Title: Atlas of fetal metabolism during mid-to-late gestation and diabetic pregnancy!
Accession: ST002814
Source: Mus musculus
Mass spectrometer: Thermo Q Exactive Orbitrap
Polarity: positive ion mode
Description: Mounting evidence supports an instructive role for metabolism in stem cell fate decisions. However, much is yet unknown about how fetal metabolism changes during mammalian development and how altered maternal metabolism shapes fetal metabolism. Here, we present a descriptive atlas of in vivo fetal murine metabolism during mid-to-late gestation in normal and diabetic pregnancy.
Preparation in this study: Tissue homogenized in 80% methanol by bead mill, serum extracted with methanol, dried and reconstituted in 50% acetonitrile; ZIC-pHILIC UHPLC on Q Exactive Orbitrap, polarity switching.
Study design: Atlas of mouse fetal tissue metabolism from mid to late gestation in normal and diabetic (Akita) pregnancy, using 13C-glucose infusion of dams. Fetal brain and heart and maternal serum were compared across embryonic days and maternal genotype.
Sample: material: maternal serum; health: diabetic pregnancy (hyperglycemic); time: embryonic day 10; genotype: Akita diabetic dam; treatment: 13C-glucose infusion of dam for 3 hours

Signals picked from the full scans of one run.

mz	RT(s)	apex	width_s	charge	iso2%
277.9682	1295	9.2e3	224	-	-
171.1722	1295	5.8e3	34	-	-
205.1177	1295	4.6e3	271	-	-
163.0289	1299	2.4e4	318	-	-
212.0739	1299	9.7e3	45	-	-
280.8977	1299	5.0e3	34	-	-
254.0626	1299	4.9e3	156	-	-
187.0958	1299	4.8e3	94	-	-
117.1386	1299	3.8e3	24	-	-
198.0160	1302	6.7e3	246	-	-
374.9428	1302	4.2e3	52	-	-
171.0533	1302	4.0e3	45	-	-
125.0959	1302	3.5e3	31	-	-
197.0163	1305	1.4e5	274	-	-
212.1735	1305	2.8e4	17	-	-
199.9795	1305	1.9e4	242	-	-
274.9584	1305	1.3e4	271	-	-
180.0022	1305	1.3e4	257	-	-
260.9421	1305	8.7e3	228	-	-
191.1099	1305	5.9e3	311	-	-
119.0854	1305	4.2e3	101	-	-
251.9772	1309	4.2e4	260	-	-
348.9767	1309	8.1e3	213	-	-
511.8999	1309	7.1e3	213	-	-
240.9176	1309	4.2e3	35	-	-
212.0626	1312	3.4e4	42	-	-
210.0605	1312	6.0e3	264	-	-
332.0521	1312	4.8e3	182	-	-
453.8788	1316	4.2e3	35	-	-
242.1570	1319	6.0e3	299	-	-
253.9662	1319	4.9e3	232	-	-
111.0805	1319	4.4e3	80	-	-
250.9932	1323	8.2e4	249	-	-
195.9766	1323	2.4e4	220	-	-
156.0022	1323	1.9e4	242	-	-
282.9240	1323	1.2e4	246	-	-
223.9792	1323	7.3e3	275	-	-
220.1769	1323	5.7e3	314	-	-
271.0893	1323	5.6e3	206	-	-
124.0391	1323	5.2e3	304	-	-
159.1013	1323	4.9e3	195	-	-
252.9770	1323	4.8e3	128	-	-
293.0965	1323	4.6e3	56	-	-
244.9323	1323	4.2e3	73	-	-
88.0581	1323	3.9e3	83	-	-
119.0395	1326	1.4e5	314	-	-
195.9823	1326	5.8e4	282	-	-
233.9668	1326	3.5e4	256	-	-
277.9564	1326	2.5e4	267	-	-
196.9663	1326	2.0e4	278	-	-
200.9315	1326	1.4e4	209	-	-
278.9268	1326	8.1e3	279	-	-
118.0055	1326	7.8e3	264	-	-
96.0238	1326	4.8e3	142	-	-
189.1224	1326	4.6e3	34	-	-
213.9949	1326	4.2e3	90	-	-
234.9662	1326	4.1e3	14	-	-
141.0654	1326	4.0e3	55	-	-
187.0958	1326	3.8e3	24	-	-
221.0732	1326	3.6e3	52	-	-
95.0398	1330	1.5e4	238	-	-
198.0965	1330	1.2e4	291	-	-
157.0855	1330	6.0e3	318	-	-
447.9237	1330	6.0e3	206	-	-
466.9261	1330	5.5e3	206	-	-
187.1322	1330	4.5e3	139	-	-
338.9065	1330	4.2e3	55	-	-
215.1568	1330	3.7e3	24	-	-
212.1301	1333	3.2e4	21	-	-
164.0241	1333	7.0e3	153	-	-
315.9277	1333	3.9e3	52	-	-
352.9190	1336	9.0e3	252	-	-
212.1352	1336	8.1e3	45	-	-
294.0548	1336	4.4e3	175	-	-
239.1481	1336	4.2e3	55	-	-
329.9540	1336	3.6e3	24	-	-
346.9805	1340	6.9e4	248	-	-
121.0187	1340	2.8e4	235	-	-
275.9558	1340	8.9e3	260	-	-
285.1988	1340	6.0e3	59	-	-
188.0240	1340	5.7e3	143	-	-
376.8996	1340	4.4e3	34	-	-
183.1374	1340	3.7e3	45	-	-
173.0164	1344	5.0e4	253	-	-
269.0036	1344	3.6e4	198	-	-
373.9436	1344	2.9e4	248	-	-
162.0448	1344	1.3e4	256	-	-
155.9897	1344	1.3e4	256	-	-
174.0128	1344	1.3e4	235	-	-
352.9699	1344	1.2e4	230	-	-
212.0740	1344	1.0e4	34	-	-
191.0269	1344	8.6e3	184	-	-
471.8815	1344	8.0e3	224	-	-
138.0701	1344	7.2e3	282	-	-
347.9646	1344	5.9e3	235	-	-
171.0887	1344	5.8e3	90	-	-
295.9658	1344	5.6e3	59	-	-
199.0134	1344	5.1e3	221	-	-
160.0598	1344	4.9e3	90	-	-
139.0290	1347	1.3e4	220	-	-
450.0087	1347	9.5e3	253	-	-
127.0751	1347	5.5e3	318	-	-
176.9610	1347	4.6e3	142	-	-
347.9798	1351	1.0e4	245	-	-
117.1022	1351	5.8e3	318	-	-
552.8342	1351	4.3e3	17	-	-
178.9924	1357	6.3e3	93	-	-
198.9426	1357	5.8e3	217	-	-
176.1275	1357	5.7e3	34	-	-
182.0284	1360	8.9e3	202	-	-
129.0656	1360	6.2e3	318	-	-
585.9887	1360	5.9e3	238	-	-
126.0524	1364	1.6e4	277	-	-
296.0502	1364	1.3e4	299	-	-
136.0615	1364	8.5e3	318	-	-
240.9175	1364	7.4e3	20	-	-
143.0698	1364	6.1e3	188	-	-
257.1523	1367	7.1e4	270	-	-
545.9965	1367	1.8e4	208	-	-
130.0496	1367	1.2e4	305	-	-
352.9365	1367	1.1e4	249	-	-
129.0907	1367	7.5e3	324	-	-
256.0579	1371	5.5e4	287	-	-
452.8787	1371	2.8e4	266	-	-
212.0326	1371	2.2e4	295	-	-
370.9804	1371	1.9e4	276	-	-
166.9744	1371	1.9e4	295	-	-
218.9355	1371	1.3e4	34	-	-
536.8607	1371	1.2e4	270	-	-
340.0398	1371	1.1e4	31	-	-
203.0521	1371	9.5e3	305	-	-
412.8863	1371	7.0e3	269	-	-
290.2679	1374	1.6e5	20	1	-
400.2426	1374	1.6e5	23	-	-
432.2364	1374	1.6e5	20	1	-
415.2097	1374	8.5e4	17	1	-
212.0130	1374	4.9e4	120	-	-
212.1275	1374	4.6e4	138	-	-
212.0591	1374	4.6e4	34	-	-
304.2469	1374	4.5e4	23	-	-
212.0837	1374	3.8e4	359	-	-
288.2522	1374	3.6e4	17	-	-
405.1980	1374	3.5e4	23	-	-
318.2991	1374	3.1e4	23	-	-
318.9375	1374	3.0e4	27	-	-
244.2262	1374	2.9e4	20	-	-
330.2162	1374	2.7e4	17	-	-
339.2628	1374	2.4e4	20	-	-
213.0936	1374	2.4e4	75	-	-
423.2473	1374	2.3e4	20	-	-
316.2833	1374	2.3e4	17	-	-
258.2054	1374	2.1e4	20	-	-
306.2990	1374	1.9e4	17	-	-
353.2647	1374	1.9e4	17	-	-
350.3251	1374	1.9e4	20	-	-
394.3512	1374	1.9e4	20	-	-
262.2368	1374	1.9e4	17	-	-
293.2211	1374	1.7e4	17	-	-
162.1120	1374	1.6e4	30	-	-
310.2364	1374	1.6e4	13	-	-
316.1869	1374	1.5e4	13	-	-
438.3773	1374	1.5e4	23	-	-
257.2212	1374	1.5e4	17	-	-
249.1844	1374	1.5e4	20	-	-
212.0807	1374	1.5e4	341	-	-
428.2738	1374	1.4e4	20	-	-
460.2675	1374	1.4e4	13	-	-
146.1171	1374	1.3e4	37	-	-
294.2054	1374	1.3e4	20	-	-
336.1793	1374	1.3e4	30	-	-
482.4030	1374	1.2e4	17	-	-
299.2569	1374	1.1e4	34	-	-
408.3667	1374	1.1e4	13	-	-
327.2263	1374	1.1e4	13	-	-
278.9021	1374	1.0e4	41	-	-
335.1562	1374	1.0e4	34	-	-
140.9586	1374	1.0e4	79	-	-
445.1631	1374	1.0e4	34	-	-
268.1896	1374	9.8e3	17	-	-
264.2523	1374	9.4e3	13	-	-
271.2258	1374	9.4e3	17	-	-
283.2620	1374	9.1e3	13	-	-
541.0413	1374	9.0e3	99	-	-
380.3357	1374	8.9e3	13	-	-
399.2490	1374	7.9e3	14	-	-
279.1580	1378	2.4e5	23	1	-
228.1951	1378	2.4e5	24	1	-
278.2104	1378	1.2e5	20	1	-
117.0698	1378	6.9e4	20	-	-
383.2160	1378	6.5e4	23	-	-
296.2573	1378	5.8e4	17	-	-
330.1686	1378	5.8e4	24	1	-
295.2369	1378	5.6e4	20	-	-
272.2574	1378	4.2e4	20	-	-
258.2418	1378	3.9e4	20	-	-
122.0810	1378	3.4e4	362	-	-
400.8859	1378	3.2e4	38	-	-
406.2208	1378	2.9e4	23	-	-
332.2781	1378	2.8e4	20	-	-
315.2517	1378	2.8e4	20	-	-
